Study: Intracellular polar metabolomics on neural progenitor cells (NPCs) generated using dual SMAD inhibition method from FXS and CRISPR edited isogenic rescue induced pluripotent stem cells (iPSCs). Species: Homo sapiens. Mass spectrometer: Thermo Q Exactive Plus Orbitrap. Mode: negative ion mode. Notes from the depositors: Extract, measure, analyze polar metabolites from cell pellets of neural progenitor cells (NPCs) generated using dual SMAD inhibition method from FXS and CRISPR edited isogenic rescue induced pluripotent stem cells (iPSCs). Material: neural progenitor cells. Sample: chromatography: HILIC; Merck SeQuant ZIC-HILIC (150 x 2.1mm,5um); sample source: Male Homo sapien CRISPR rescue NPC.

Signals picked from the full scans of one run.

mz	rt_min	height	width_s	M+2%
95.060	6.75	7.5e4	6	-
97.003	6.75	7.3e4	6	-
236.105	6.75	7.1e4	79	-
151.060	6.78	6.4e5	11	-
138.022	6.78	3.4e5	10	-
105.018	6.78	2.4e5	24	-
383.123	6.78	1.6e5	9	-
163.039	6.78	1.3e5	14	-
391.155	6.78	1.3e5	10	-
187.108	6.78	1.0e5	11	-
96.044	6.78	9.8e4	47	-
156.066	6.78	7.4e4	23	-
413.999	6.78	8.6e4	13	-
74.992	6.80	2.6e5	57	-
202.048	6.80	1.9e5	13	-
103.998	6.80	1.2e5	92	-
150.055	6.80	8.3e4	17	-
169.051	6.82	1.4e5	44	-
172.964	6.82	1.0e5	9	-
166.050	6.82	1.0e5	61	-
215.093	6.82	1.0e5	19	-
94.982	6.85	1.8e5	6	-
133.991	6.85	1.2e5	36	-
174.022	6.85	9.6e4	14	-
143.070	6.85	8.4e4	27	-
103.002	6.85	8.2e4	16	-
135.066	6.87	1.7e5	27	-
94.040	6.87	1.0e5	9	-
154.061	6.87	8.9e4	9	-
367.118	6.87	8.7e4	38	-
165.040	6.87	7.9e4	19	-
136.050	6.89	5.9e5	7	-
217.096	6.89	1.7e5	16	-
199.062	6.89	1.2e5	9	-
203.057	6.89	1.1e5	14	-
195.905	6.89	9.8e4	13	-
162.030	6.89	8.9e4	14	-
149.071	6.89	8.8e4	9	-
179.034	6.89	8.2e4	47	-
94.991	6.89	7.7e4	7	-
